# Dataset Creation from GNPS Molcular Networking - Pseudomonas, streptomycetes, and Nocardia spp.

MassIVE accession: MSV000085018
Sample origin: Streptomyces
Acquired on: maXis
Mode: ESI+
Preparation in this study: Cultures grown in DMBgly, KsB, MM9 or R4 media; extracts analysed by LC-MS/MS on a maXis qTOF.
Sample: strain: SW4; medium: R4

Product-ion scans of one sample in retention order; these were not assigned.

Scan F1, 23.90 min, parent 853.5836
853.5867 ... 999; 813.4986 ... 9; 582.2117 ... 7; 566.2145 ... 8
565.2063 ... 6; 564.2039 ... 18; 562.2532 ... 6; 560.2373 ... 17
117.0909 ... 8; 109.1012 ... 8

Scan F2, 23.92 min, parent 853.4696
853.4721 ... 999; 851.5712 ... 10; 566.2355 ... 8; 564.2004 ... 8
560.2396 ... 18; 549.4911 ... 8; 520.2420 ... 11; 117.0909 ... 11
115.0747 ... 12; 89.0606 ... 10

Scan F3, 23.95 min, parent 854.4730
854.4755 ... 999; 560.2347 ... 12; 520.2416 ... 17; 330.1718 ... 16
205.1433 ... 11; 117.0908 ... 19; 103.0751 ... 12; 101.0602 ... 21
99.0803 ... 13; 89.0597 ... 22

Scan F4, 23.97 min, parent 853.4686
853.4717 ... 999; 851.5738 ... 12; 813.4981 ... 7; 582.2095 ... 9
564.2047 ... 8; 560.2361 ... 8; 330.1701 ... 9; 117.0917 ... 10
115.0752 ... 8; 89.0599 ... 9

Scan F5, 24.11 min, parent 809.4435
809.4459 ... 999; 564.2010 ... 15; 546.1932 ... 10; 323.1414 ... 11
265.0961 ... 11; 133.0869 ... 12; 117.0910 ... 11; 109.1010 ... 14
103.0756 ... 15; 89.0602 ... 17

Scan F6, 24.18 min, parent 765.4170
765.4190 ... 999; 763.4819 ... 9; 563.5048 ... 10; 117.0913 ... 13
109.1011 ... 12; 103.0754 ... 15; 101.0596 ... 12; 89.0599 ... 16
87.0443 ... 13; 59.0494 ... 8

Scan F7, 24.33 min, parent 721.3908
721.3934 ... 999; 719.4539 ... 7; 133.0861 ... 9; 117.0919 ... 12
115.0754 ... 8; 103.0755 ... 18; 101.0596 ... 8; 99.0801 ... 6
89.0600 ... 16; 87.0444 ... 12

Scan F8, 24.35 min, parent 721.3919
721.3934 ... 999; 147.1003 ... 7; 133.0864 ... 8; 117.0905 ... 13
109.1007 ... 7; 103.0758 ... 11; 101.0596 ... 10; 99.0806 ... 7
89.0597 ... 19; 87.0441 ... 7

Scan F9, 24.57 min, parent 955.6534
955.6550 ... 999; 564.5094 ... 9; 564.2019 ... 15; 219.1586 ... 8
133.0865 ... 8; 117.0908 ... 14; 109.1016 ... 8; 103.0751 ... 14
101.0597 ... 10; 89.0600 ... 12

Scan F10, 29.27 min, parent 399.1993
399.2005 ... 999; 396.3161 ... 28; 317.2000 ... 29; 299.1895 ... 23
268.0965 ... 21; 240.1025 ... 21; 216.1383 ... 27; 97.1015 ... 29
81.0698 ... 25; 73.0285 ... 25

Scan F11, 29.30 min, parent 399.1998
399.2009 ... 999; 396.3181 ... 18; 365.0608 ... 22; 351.0749 ... 16
283.2654 ... 21; 281.1819 ... 15; 216.1004 ... 19; 97.0999 ... 15
83.0853 ... 27; 71.0856 ... 25

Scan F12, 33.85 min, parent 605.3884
605.3898 ... 999; 603.4395 ... 7; 602.4338 ... 11; 437.2012 ... 20
115.0758 ... 6; 103.0758 ... 10; 101.0597 ... 8; 89.0593 ... 7
81.0312 ... 10; 59.0488 ... 7
